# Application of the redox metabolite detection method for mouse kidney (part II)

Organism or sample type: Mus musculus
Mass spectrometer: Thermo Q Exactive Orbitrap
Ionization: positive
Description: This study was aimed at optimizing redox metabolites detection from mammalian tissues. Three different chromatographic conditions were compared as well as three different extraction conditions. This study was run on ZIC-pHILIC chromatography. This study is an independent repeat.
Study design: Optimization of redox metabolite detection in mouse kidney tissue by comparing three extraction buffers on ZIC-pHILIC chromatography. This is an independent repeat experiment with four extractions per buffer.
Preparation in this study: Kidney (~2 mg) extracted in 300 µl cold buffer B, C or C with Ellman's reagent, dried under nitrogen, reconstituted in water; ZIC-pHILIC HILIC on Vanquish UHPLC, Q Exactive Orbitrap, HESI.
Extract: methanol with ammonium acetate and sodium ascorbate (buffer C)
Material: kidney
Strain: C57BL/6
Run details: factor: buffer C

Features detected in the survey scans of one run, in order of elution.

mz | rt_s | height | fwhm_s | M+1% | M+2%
267.038 | 424 | 4.7e5 | 21 | 15 | 35
125.071 | 424 | 2.2e5 | 98 | - | -
456.163 | 424 | 2.0e5 | 18 | - | -
216.123 | 424 | 1.5e5 | 42 | - | -
77.091 | 424 | 1.4e5 | 15 | - | -
168.066 | 424 | 1.3e5 | 49 | - | -
230.139 | 424 | 1.3e5 | 45 | - | -
103.039 | 424 | 1.3e5 | 22 | - | -
129.102 | 424 | 1.2e5 | 21 | - | -
199.069 | 424 | 1.2e5 | 18 | - | -
118.091 | 424 | 1.1e5 | 15 | - | -
243.170 | 424 | 1.0e5 | 16 | - | -
131.162 | 424 | 8.6e4 | 39 | - | -
180.102 | 424 | 6.3e4 | 30 | - | -
418.157 | 424 | 5.8e4 | 18 | - | -
250.188 | 424 | 5.7e4 | 57 | - | -
196.001 | 424 | 5.7e4 | 7 | - | -
180.159 | 424 | 5.5e4 | 37 | - | -
192.074 | 425 | 3.2e5 | 16 | - | -
222.043 | 425 | 2.9e5 | 25 | - | -
395.097 | 425 | 2.8e5 | 15 | 19 | 43
84.044 | 425 | 1.5e5 | 22 | - | -
447.347 | 425 | 1.3e5 | 151 | - | -
224.039 | 425 | 6.8e4 | 18 | - | -
289.206 | 425 | 6.8e4 | 24 | - | -
294.075 | 425 | 6.1e4 | 16 | - | -
121.063 | 425 | 5.9e4 | 13 | - | -
287.160 | 427 | 1.1e5 | 18 | - | -
170.081 | 427 | 1.0e5 | 22 | - | -
170.150 | 427 | 9.8e4 | 15 | - | -
246.061 | 427 | 8.8e4 | 18 | - | -
200.184 | 427 | 7.5e4 | 79 | - | -
120.089 | 427 | 6.7e4 | 53 | - | -
166.072 | 428 | 4.2e5 | 39 | - | -
170.085 | 428 | 4.2e5 | 19 | - | -
176.092 | 428 | 2.1e5 | 19 | - | -
311.164 | 428 | 2.0e5 | 123 | 24 | -
131.090 | 428 | 1.7e5 | 19 | - | -
230.006 | 428 | 1.3e5 | 28 | - | -
158.100 | 428 | 1.1e5 | 31 | - | -
113.107 | 428 | 1.0e5 | 39 | - | -
169.122 | 428 | 7.9e4 | 86 | - | -
162.050 | 428 | 7.7e4 | 9 | - | -
122.070 | 428 | 7.1e4 | 16 | - | -
452.176 | 428 | 6.8e4 | 10 | - | -
211.169 | 428 | 5.9e4 | 48 | - | -
421.322 | 428 | 5.6e4 | 67 | - | -
322.055 | 430 | 5.8e5 | 21 | 15 | -
332.170 | 430 | 2.0e5 | 15 | - | -
256.048 | 430 | 2.0e5 | 33 | - | -
260.197 | 430 | 2.0e5 | 27 | - | -
311.108 | 430 | 1.1e5 | 36 | - | -
309.129 | 430 | 1.1e5 | 22 | - | -
277.103 | 430 | 8.2e4 | 28 | - | -
156.987 | 430 | 6.9e4 | 24 | - | -
232.169 | 430 | 6.3e4 | 34 | - | -
311.073 | 430 | 5.5e4 | 13 | - | -
288.203 | 431 | 5.7e5 | 28 | - | -
128.953 | 431 | 1.4e5 | 39 | - | -
329.098 | 431 | 7.7e4 | 16 | - | -
492.405 | 431 | 6.9e4 | 64 | - | -
260.160 | 431 | 6.1e4 | 6 | - | -
320.116 | 431 | 5.4e4 | 9 | - | -
299.160 | 431 | 5.3e4 | 9 | - | -
266.076 | 433 | 3.8e5 | 13 | - | -
217.154 | 433 | 1.9e5 | 19 | - | -
147.076 | 433 | 1.8e5 | 18 | - | -
221.113 | 433 | 1.4e5 | 28 | - | -
322.077 | 433 | 1.3e5 | 36 | - | -
205.101 | 433 | 1.2e5 | 13 | - | -
368.192 | 433 | 1.0e5 | 15 | - | -
147.047 | 433 | 9.0e4 | 13 | - | -
358.198 | 433 | 8.5e4 | 31 | - | -
282.050 | 433 | 6.6e4 | 7 | - | -
170.117 | 433 | 5.9e4 | 57 | - | -
432.238 | 433 | 5.8e4 | 7 | - | -
382.134 | 433 | 5.7e4 | 9 | - | -
260.124 | 433 | 5.4e4 | 13 | - | -
852.109 | 433 | 5.4e4 | 10 | - | -
227.114 | 434 | 5.9e5 | 18 | 10 | -
439.101 | 434 | 5.0e5 | 18 | 22 | -
307.059 | 434 | 4.3e5 | 16 | - | -
266.113 | 434 | 2.0e5 | 16 | - | -
327.103 | 434 | 2.0e5 | 19 | - | -
329.041 | 434 | 1.9e5 | 18 | - | -
285.058 | 434 | 1.6e5 | 24 | - | -
352.117 | 434 | 1.5e5 | 19 | - | -
325.124 | 434 | 1.3e5 | 15 | - | -
192.087 | 434 | 1.0e5 | 19 | - | -
164.074 | 434 | 9.7e4 | 18 | - | -
345.015 | 434 | 7.8e4 | 15 | - | -
384.187 | 434 | 5.5e4 | 25 | - | -
277.089 | 434 | 5.5e4 | 10 | - | -
348.070 | 436 | 4.9e5 | 19 | - | -
308.134 | 436 | 3.8e5 | 24 | - | -
87.351 | 436 | 1.2e5 | 16 | - | -
310.176 | 436 | 1.2e5 | 27 | - | -
87.350 | 436 | 9.3e4 | 18 | - | -
276.144 | 436 | 8.6e4 | 15 | - | -
379.153 | 436 | 8.2e4 | 12 | - | -
236.113 | 436 | 6.2e4 | 37 | - | -
89.060 | 436 | 6.1e4 | 18 | - | -
166.097 | 436 | 5.4e4 | 27 | - | -
808.147 | 437 | 6.8e5 | 18 | 31 | -
830.129 | 437 | 2.0e5 | 18 | 43 | -
313.143 | 437 | 1.9e5 | 126 | - | -
116.066 | 437 | 1.7e5 | 19 | - | -
309.094 | 437 | 7.5e4 | 30 | - | -
281.080 | 437 | 5.6e4 | 16 | - | -
128.071 | 437 | 5.5e4 | 22 | - | -
245.065 | 439 | 2.1e5 | 22 | - | -
262.103 | 439 | 9.1e4 | 16 | - | -
270.217 | 439 | 7.1e4 | 60 | - | -
389.203 | 439 | 6.9e4 | 12 | - | -
194.085 | 440 | 3.0e5 | 159 | - | -
258.110 | 440 | 1.4e5 | 19 | - | -
162.040 | 440 | 1.3e5 | 28 | - | -
314.161 | 440 | 1.1e5 | 24 | - | -
177.091 | 440 | 5.9e4 | 27 | - | -
349.074 | 440 | 5.7e4 | 7 | - | -
246.001 | 442 | 3.4e5 | 28 | - | -
90.091 | 442 | 2.6e5 | 22 | - | -
457.112 | 442 | 1.7e5 | 18 | - | -
209.154 | 442 | 1.2e5 | 94 | - | -
262.085 | 442 | 1.2e5 | 19 | - | -
175.126 | 442 | 8.8e4 | 30 | - | -
176.128 | 442 | 8.7e4 | 22 | - | -
117.077 | 442 | 6.2e4 | 13 | - | -
156.102 | 442 | 6.0e4 | 18 | - | -
332.095 | 442 | 6.0e4 | 12 | - | -
239.066 | 442 | 5.9e4 | 27 | - | -
218.139 | 442 | 5.8e4 | 22 | - | -
122.080 | 442 | 5.4e4 | 10 | - | -
155.118 | 442 | 5.4e4 | 18 | - | -
192.123 | 443 | 6.4e5 | 16 | 10 | -
240.109 | 443 | 6.3e5 | 21 | - | -
308.091 | 443 | 5.8e5 | 39 | - | -
416.146 | 443 | 3.7e5 | 15 | 20 | -
257.124 | 443 | 3.5e5 | 30 | - | -
242.124 | 443 | 2.7e5 | 21 | - | -
219.097 | 443 | 2.2e5 | 19 | - | -
186.070 | 443 | 2.0e5 | 31 | - | -
115.123 | 443 | 1.8e5 | 74 | - | -
206.102 | 443 | 1.5e5 | 18 | - | -
327.158 | 443 | 1.3e5 | 18 | - | -
378.140 | 443 | 1.3e5 | 15 | - | -
119.034 | 443 | 9.8e4 | 21 | - | -
303.082 | 443 | 8.1e4 | 15 | - | -
276.108 | 443 | 7.5e4 | 16 | - | -
504.728 | 443 | 6.8e4 | 10 | - | -
116.078 | 443 | 6.7e4 | 12 | - | -
310.113 | 443 | 6.6e4 | 24 | - | -
432.120 | 443 | 6.2e4 | 9 | - | -
233.915 | 443 | 5.8e4 | 10 | - | -
155.043 | 445 | 3.6e5 | 19 | - | -
304.150 | 445 | 3.5e5 | 19 | - | -
144.029 | 445 | 3.0e5 | 24 | - | -
121.081 | 445 | 3.0e5 | 18 | - | -
269.080 | 445 | 1.8e5 | 24 | - | -
200.164 | 445 | 1.5e5 | 144 | - | -
241.117 | 445 | 1.3e5 | 16 | - | -
252.009 | 445 | 1.3e5 | 27 | - | -
323.108 | 445 | 1.1e5 | 19 | - | -
337.160 | 445 | 9.4e4 | 19 | - | -
354.202 | 445 | 9.4e4 | 13 | - | -
261.242 | 445 | 8.8e4 | 85 | - | -
295.128 | 445 | 8.2e4 | 18 | - | -
390.224 | 445 | 6.2e4 | 12 | - | -
341.182 | 445 | 5.9e4 | 9 | - | -
206.045 | 446 | 3.8e5 | 18 | - | -
276.126 | 446 | 2.1e5 | 16 | - | -
75.076 | 446 | 2.1e5 | 15 | - | -
291.105 | 446 | 2.0e5 | 16 | - | -
117.068 | 446 | 1.5e5 | 19 | - | -
409.183 | 446 | 1.3e5 | 36 | - | -
159.065 | 446 | 9.2e4 | 19 | - | -
384.152 | 446 | 8.1e4 | 16 | - | -
137.060 | 446 | 7.4e4 | 9 | - | -
370.153 | 446 | 6.6e4 | 10 | - | -
273.108 | 446 | 6.5e4 | 15 | - | -
234.185 | 446 | 6.0e4 | 54 | - | -
588.111 | 448 | 3.3e5 | 16 | 28 | -
307.113 | 448 | 1.5e5 | 25 | - | -
389.119 | 448 | 1.4e5 | 19 | - | -
197.975 | 448 | 7.9e4 | 18 | - | -
226.045 | 448 | 6.3e4 | 9 | - | -
287.221 | 448 | 5.4e4 | 9 | - | -
116.066 | 449 | 2.8e5 | 18 | - | -
90.055 | 449 | 2.4e5 | 18 | - | -
116.076 | 449 | 1.5e5 | 18 | - | -
116.037 | 449 | 9.7e4 | 16 | - | -
182.073 | 449 | 9.1e4 | 19 | - | -
82.014 | 449 | 7.4e4 | 61 | - | -
305.153 | 449 | 5.7e4 | 10 | - | -
217.082 | 449 | 5.4e4 | 19 | - | -
119.049 | 451 | 2.3e5 | 19 | - | -
178.119 | 451 | 1.7e5 | 19 | - | -
400.146 | 451 | 1.3e5 | 15 | - | -
203.139 | 451 | 1.2e5 | 18 | - | -
211.105 | 451 | 1.2e5 | 15 | - | -
326.132 | 451 | 1.2e5 | 18 | - | -
273.217 | 451 | 1.1e5 | 19 | - | -
116.053 | 451 | 7.8e4 | 88 | - | -
399.347 | 451 | 6.1e4 | 33 | - | -
448.290 | 451 | 5.9e4 | 15 | - | -
285.083 | 452 | 5.9e5 | 18 | 10 | -
123.044 | 452 | 4.0e5 | 19 | - | -
153.041 | 452 | 3.4e5 | 19 | - | -
221.113 | 452 | 8.9e4 | 13 | - | -
152.071 | 452 | 7.3e4 | 24 | - | -
145.985 | 452 | 6.6e4 | 12 | - | -
308.069 | 452 | 5.6e4 | 10 | - | -
330.141 | 454 | 3.1e5 | 18 | - | -
174.085 | 454 | 2.7e5 | 21 | - | -
147.044 | 454 | 2.5e5 | 18 | - | -
449.039 | 454 | 2.4e5 | 18 | - | -
145.100 | 454 | 2.2e5 | 18 | - | -
293.135 | 454 | 2.0e5 | 24 | - | -
247.092 | 454 | 1.2e5 | 37 | - | -
176.029 | 454 | 7.1e4 | 18 | - | -
186.160 | 454 | 7.0e4 | 74 | - | -
121.065 | 454 | 6.9e4 | 25 | - | -
328.198 | 454 | 6.8e4 | 13 | - | -
279.031 | 454 | 6.6e4 | 15 | - | -
334.186 | 455 | 5.1e5 | 13 | 16 | -
241.154 | 455 | 4.0e5 | 24 | 12 | -
302.160 | 455 | 2.2e5 | 18 | - | -
251.988 | 455 | 1.8e5 | 25 | - | -
118.123 | 455 | 1.6e5 | 27 | - | -
323.039 | 455 | 1.5e5 | 12 | - | -
191.105 | 455 | 1.4e5 | 21 | - | -
450.023 | 455 | 1.4e5 | 19 | - | -
213.123 | 455 | 1.3e5 | 30 | - | -
183.078 | 455 | 1.2e5 | 36 | - | -
466.157 | 455 | 9.2e4 | 10 | - | -
218.987 | 455 | 8.9e4 | 15 | - | -
277.176 | 455 | 7.2e4 | 25 | - | -
115.964 | 455 | 6.2e4 | 36 | - | -
258.134 | 455 | 6.1e4 | 16 | - | -
126.091 | 455 | 5.8e4 | 12 | - | -
267.137 | 455 | 5.8e4 | 12 | - | -
302.107 | 455 | 5.3e4 | 13 | - | -
269.149 | 456 | 5.1e5 | 16 | - | -
307.065 | 456 | 4.9e5 | 19 | - | -
156.029 | 456 | 3.3e5 | 39 | - | -
214.119 | 456 | 3.0e5 | 24 | - | -
175.058 | 456 | 2.8e5 | 21 | - | -
214.091 | 456 | 1.9e5 | 85 | - | -
402.169 | 456 | 1.6e5 | 16 | 37 | -
210.089 | 456 | 1.5e5 | 16 | - | -
250.051 | 456 | 1.4e5 | 65 | - | -
276.163 | 456 | 1.3e5 | 15 | - | -
226.097 | 456 | 7.4e4 | 13 | - | -
273.052 | 456 | 7.0e4 | 34 | - | -
272.060 | 456 | 6.4e4 | 12 | - | -
292.046 | 458 | 5.8e5 | 16 | - | -
218.113 | 458 | 5.4e5 | 21 | - | -
240.096 | 458 | 1.4e5 | 18 | - | -
233.149 | 458 | 1.1e5 | 13 | - | -
275.196 | 458 | 7.6e4 | 24 | - | -
134.081 | 458 | 7.3e4 | 6 | - | -
131.162 | 458 | 6.5e4 | 22 | - | -
315.122 | 458 | 6.0e4 | 12 | - | -
360.086 | 458 | 6.0e4 | 28 | - | -
260.160 | 459 | 2.9e5 | 18 | - | -
291.118 | 461 | 1.3e5 | 15 | - | -
192.168 | 461 | 6.3e4 | 18 | - | -
246.041 | 461 | 6.3e4 | 15 | - | -
492.405 | 461 | 5.4e4 | 15 | - | -
224.059 | 462 | 7.5e5 | 21 | - | -
255.134 | 462 | 5.4e5 | 16 | 12 | -
189.087 | 462 | 4.4e5 | 15 | - | -
314.182 | 462 | 4.4e5 | 19 | 12 | -
177.087 | 462 | 3.4e5 | 25 | - | -
219.134 | 462 | 3.3e5 | 18 | - | -
327.068 | 462 | 2.8e5 | 15 | - | -
422.028 | 462 | 2.4e5 | 28 | - | -
138.055 | 462 | 2.1e5 | 34 | - | -
420.198 | 462 | 2.0e5 | 22 | - | -
246.108 | 462 | 1.6e5 | 13 | - | -
274.103 | 462 | 1.4e5 | 16 | - | -
331.161 | 462 | 1.2e5 | 19 | - | -
243.145 | 462 | 1.1e5 | 13 | - | -
256.092 | 462 | 1.1e5 | 19 | - | -
171.076 | 462 | 1.1e5 | 12 | - | -
175.037 | 462 | 1.1e5 | 21 | - | -
236.076 | 462 | 1.0e5 | 19 | - | -
379.098 | 462 | 1.0e5 | 25 | - | -
308.020 | 462 | 1.0e5 | 15 | - | -
354.103 | 462 | 8.3e4 | 22 | - | -
318.155 | 462 | 7.9e4 | 10 | - | -
180.069 | 462 | 7.1e4 | 10 | - | -
329.062 | 462 | 7.1e4 | 10 | - | -
345.165 | 462 | 7.1e4 | 10 | - | -
142.050 | 462 | 6.9e4 | 9 | - | -
306.159 | 462 | 6.6e4 | 9 | - | -
304.096 | 462 | 6.2e4 | 7 | - | -
155.118 | 462 | 6.2e4 | 10 | - | -
139.018 | 462 | 6.0e4 | 49 | - | -
271.024 | 462 | 5.4e4 | 7 | - | -
132.102 | 464 | 4.2e5 | 24 | - | -
276.144 | 464 | 3.0e5 | 15 | - | -
230.102 | 464 | 1.8e5 | 13 | - | -
320.091 | 464 | 1.7e5 | 16 | - | -
242.114 | 464 | 1.6e5 | 13 | - | -
416.011 | 464 | 7.5e4 | 10 | - | -
158.118 | 464 | 7.3e4 | 22 | - | -
608.041 | 464 | 7.2e4 | 9 | - | -
117.102 | 464 | 7.1e4 | 85 | - | -
285.200 | 464 | 6.8e4 | 12 | - | -
128.071 | 464 | 6.4e4 | 13 | - | -
201.051 | 464 | 5.7e4 | 10 | - | -
250.188 | 464 | 5.6e4 | 15 | - | -
168.066 | 464 | 5.4e4 | 19 | - | -
120.056 | 465 | 8.4e4 | 91 | - | -
105.074 | 465 | 5.5e4 | 15 | - | -
366.133 | 467 | 5.2e5 | 15 | - | -
231.170 | 467 | 2.2e5 | 15 | - | -
235.128 | 467 | 1.1e5 | 12 | - | -
255.008 | 467 | 9.5e4 | 65 | - | -
296.073 | 467 | 7.7e4 | 25 | - | -
122.081 | 468 | 7.1e5 | 16 | - | -
261.054 | 468 | 4.4e5 | 18 | - | -
144.066 | 468 | 3.7e5 | 18 | - | -
242.066 | 468 | 3.0e5 | 12 | - | -
281.080 | 468 | 2.3e5 | 13 | - | -
278.087 | 468 | 2.3e5 | 22 | - | -
291.064 | 468 | 1.9e5 | 34 | - | -
224.977 | 468 | 1.8e5 | 21 | - | -
255.118 | 468 | 1.6e5 | 41 | - | -
312.977 | 468 | 1.6e5 | 12 | - | -
221.113 | 468 | 1.5e5 | 15 | - | -
207.061 | 468 | 1.2e5 | 15 | - | -
260.053 | 468 | 1.2e5 | 18 | - | -
258.144 | 468 | 1.1e5 | 15 | - | -
280.104 | 468 | 1.1e5 | 18 | - | -
282.221 | 468 | 1.0e5 | 95 | - | -
153.091 | 468 | 8.8e4 | 94 | - | -
85.028 | 468 | 8.8e4 | 6 | - | -
250.086 | 468 | 8.3e4 | 95 | - | -
202.071 | 468 | 7.8e4 | 15 | - | -
230.121 | 468 | 7.6e4 | 19 | - | -
260.074 | 470 | 5.2e5 | 18 | - | -
190.144 | 470 | 1.9e5 | 18 | - | -
303.154 | 470 | 1.3e5 | 7 | - | -
100.076 | 470 | 1.3e5 | 37 | - | -
292.165 | 470 | 1.2e5 | 9 | - | -
220.081 | 471 | 4.8e5 | 28 | - | -
395.017 | 471 | 4.3e5 | 19 | - | -
238.092 | 471 | 2.1e5 | 13 | - | -
98.984 | 471 | 8.1e4 | 7 | - | -
173.092 | 473 | 3.6e5 | 24 | - | -
393.095 | 473 | 2.1e5 | 16 | - | -
146.045 | 473 | 2.0e5 | 79 | - | -
207.097 | 473 | 1.9e5 | 30 | - | -
136.062 | 474 | 3.3e5 | 18 | - | -
147.022 | 474 | 2.3e5 | 25 | - | -
288.144 | 474 | 1.8e5 | 27 | - | -
161.887 | 474 | 1.6e5 | 9 | - | -
244.129 | 476 | 4.2e5 | 21 | - | -
225.048 | 476 | 3.2e5 | 16 | - | -
243.108 | 476 | 2.2e5 | 21 | - | -
423.012 | 476 | 2.2e5 | 15 | - | -
260.149 | 476 | 1.9e5 | 22 | - | -
322.143 | 476 | 1.8e5 | 27 | - | -
161.832 | 476 | 1.5e5 | 16 | - | -
260.197 | 476 | 1.4e5 | 16 | - | -
813.683 | 476 | 1.2e5 | 19 | - | -
115.075 | 476 | 1.1e5 | 27 | - | -
341.155 | 476 | 9.9e4 | 16 | - | -
89.035 | 476 | 8.7e4 | 13 | - | -
91.769 | 476 | 8.2e4 | 18 | - | -
100.112 | 477 | 3.8e5 | 16 | - | -
314.170 | 477 | 3.2e5 | 15 | - | -
318.079 | 477 | 2.3e5 | 16 | - | -
262.128 | 477 | 2.0e5 | 24 | - | -
296.097 | 477 | 1.6e5 | 22 | - | -
169.035 | 477 | 1.6e5 | 12 | - | -
134.026 | 477 | 1.3e5 | 12 | - | -
383.094 | 477 | 1.3e5 | 13 | - | -
161.130 | 479 | 4.6e5 | 15 | - | -
102.091 | 479 | 3.2e5 | 18 | - | -
85.028 | 479 | 2.7e5 | 13 | - | -
185.055 | 479 | 2.6e5 | 18 | - | -
249.053 | 479 | 2.2e5 | 10 | - | -
388.127 | 479 | 1.8e5 | 15 | - | -
151.097 | 479 | 1.4e5 | 28 | - | -
284.135 | 479 | 1.1e5 | 28 | - | -
367.020 | 479 | 1.1e5 | 13 | - | -
810.133 | 480 | 5.0e5 | 13 | - | -
418.157 | 480 | 2.6e5 | 35 | - | -
155.045 | 480 | 2.5e5 | 22 | - | -
178.107 | 480 | 1.5e5 | 34 | - | -
249.127 | 480 | 1.4e5 | 13 | - | -
271.067 | 480 | 1.4e5 | 25 | - | -
325.143 | 480 | 1.2e5 | 39 | - | -
139.050 | 480 | 1.1e5 | 19 | - | -
162.169 | 482 | 6.2e5 | 15 | - | -
289.139 | 482 | 3.8e5 | 13 | - | -
172.133 | 482 | 3.4e5 | 162 | - | -
